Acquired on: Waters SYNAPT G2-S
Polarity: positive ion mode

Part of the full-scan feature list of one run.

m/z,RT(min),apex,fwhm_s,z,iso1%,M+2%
197.037,13.25,5.4e2,7,-,-,-
989.457,13.25,4.9e2,7,-,-,-
240.056,13.25,3.6e2,4,-,-,-
268.090,13.25,3.4e2,6,-,-,-
551.517,13.25,3.4e2,5,-,-,-
973.485,13.25,3.4e2,4,-,-,-
185.077,13.25,3.0e2,8,-,-,-
399.255,13.25,2.9e2,7,-,-,-
126.059,13.25,2.8e2,5,-,-,-
226.041,13.27,5.3e2,3,-,-,-
495.278,13.27,4.4e2,7,-,-,-
419.322,13.27,4.4e2,14,-,-,-
691.523,13.27,3.8e2,3,-,-,-
663.445,13.27,3.4e2,3,-,-,-
585.371,13.27,3.3e2,7,-,-,-
640.480,13.27,3.1e2,6,-,-,-
551.343,13.28,4.2e2,11,-,-,-
166.092,13.28,3.8e2,18,-,-,-
176.099,13.28,2.9e2,14,-,-,-
355.227,13.28,2.8e2,6,-,-,-
421.357,13.28,2.5e2,19,-,-,-
656.550,13.28,5.2e2,8,-,-,-
371.258,13.28,3.0e2,22,-,-,-
482.376,13.28,2.5e2,7,-,-,-
113.064,13.28,2.5e2,5,-,-,-
507.376,13.28,2.4e2,7,-,-,-
442.308,13.29,5.1e2,12,-,-,-
407.221,13.29,3.6e2,4,-,-,-
295.202,13.29,3.5e2,26,-,-,-
150.060,13.29,3.1e2,31,-,-,-
841.328,13.29,3.1e2,3,-,-,-
373.187,13.29,2.7e2,11,-,-,-
166.127,13.29,2.6e2,8,-,-,-
363.312,13.30,6.1e2,5,-,-,-
569.393,13.30,4.6e2,6,-,-,-
483.379,13.30,4.3e2,5,-,-,-
557.305,13.30,4.1e2,7,-,-,-
886.716,13.30,3.7e2,21,-,-,-
667.664,13.30,3.7e2,21,-,-,-
731.166,13.30,3.6e2,2,-,-,-
283.077,13.30,2.9e2,25,-,-,-
309.204,13.30,2.7e2,4,-,-,-
687.463,13.30,2.4e2,11,-,-,-
596.453,13.30,5.4e2,2,-,-,-
377.330,13.30,5.3e2,11,-,-,-
230.137,13.30,4.6e2,11,-,-,-
396.213,13.30,3.0e2,10,-,-,-
693.477,13.30,2.7e2,4,-,-,-
136.067,13.30,2.5e2,18,-,-,-
299.259,13.30,2.4e2,5,-,-,-
762.604,13.30,2.4e2,4,-,-,-
597.102,13.31,4.9e2,13,-,-,-
311.294,13.31,3.7e2,17,-,-,-
166.108,13.31,3.2e2,5,-,-,-
679.423,13.31,3.0e2,20,-,-,-
427.313,13.33,5.1e2,24,-,-,-
273.165,13.33,3.8e2,32,-,-,-
708.586,13.33,3.2e2,9,-,-,-
707.504,13.33,3.0e2,10,-,-,-
199.176,13.33,2.9e2,13,-,-,-
612.524,13.34,5.4e2,3,-,-,-
541.329,13.34,5.0e2,5,-,-,-
731.600,13.34,4.2e2,11,-,-,-
569.400,13.34,3.6e2,10,-,-,-
551.514,13.34,2.7e2,4,-,-,-
161.054,13.34,6.2e2,7,-,-,-
693.484,13.34,4.0e2,5,-,-,-
160.080,13.34,3.3e2,13,-,-,-
427.289,13.34,3.3e2,13,-,-,-
637.436,13.34,2.5e2,3,-,-,-
705.530,13.35,6.3e2,6,1,69,-
902.729,13.35,4.7e2,15,-,-,-
285.239,13.35,3.8e2,4,-,-,-
520.350,13.35,2.9e2,13,-,-,-
225.107,13.35,2.8e2,13,-,-,-
286.219,13.35,2.7e2,7,-,-,-
258.143,13.35,2.6e2,4,-,-,-
85.069,13.35,2.4e2,6,-,-,-
612.518,13.36,5.8e2,7,-,-,-
326.217,13.36,3.8e2,8,-,-,-
268.128,13.36,2.6e2,11,-,-,-
281.052,13.36,2.6e2,4,-,-,-
113.100,13.36,2.3e2,7,-,-,-
250.176,13.36,4.8e2,7,-,-,-
170.090,13.36,4.7e2,19,-,-,-
642.537,13.36,4.7e2,5,-,-,-
435.205,13.36,3.8e2,16,-,-,-
99.961,13.36,3.7e2,4,-,-,-
788.639,13.36,3.5e2,5,-,-,-
221.147,13.36,2.8e2,3,-,-,-
708.527,13.36,2.4e2,8,-,-,-
790.626,13.36,2.3e2,5,-,-,-
183.107,13.36,4.6e2,23,-,-,-
192.154,13.36,4.3e2,14,-,-,-
608.414,13.36,4.2e2,10,-,-,-
902.737,13.36,4.1e2,11,-,-,-
154.110,13.36,3.7e2,17,-,-,-
350.257,13.36,3.4e2,12,-,-,-
460.203,13.36,3.3e2,9,-,-,-
165.985,13.36,3.1e2,12,-,-,-
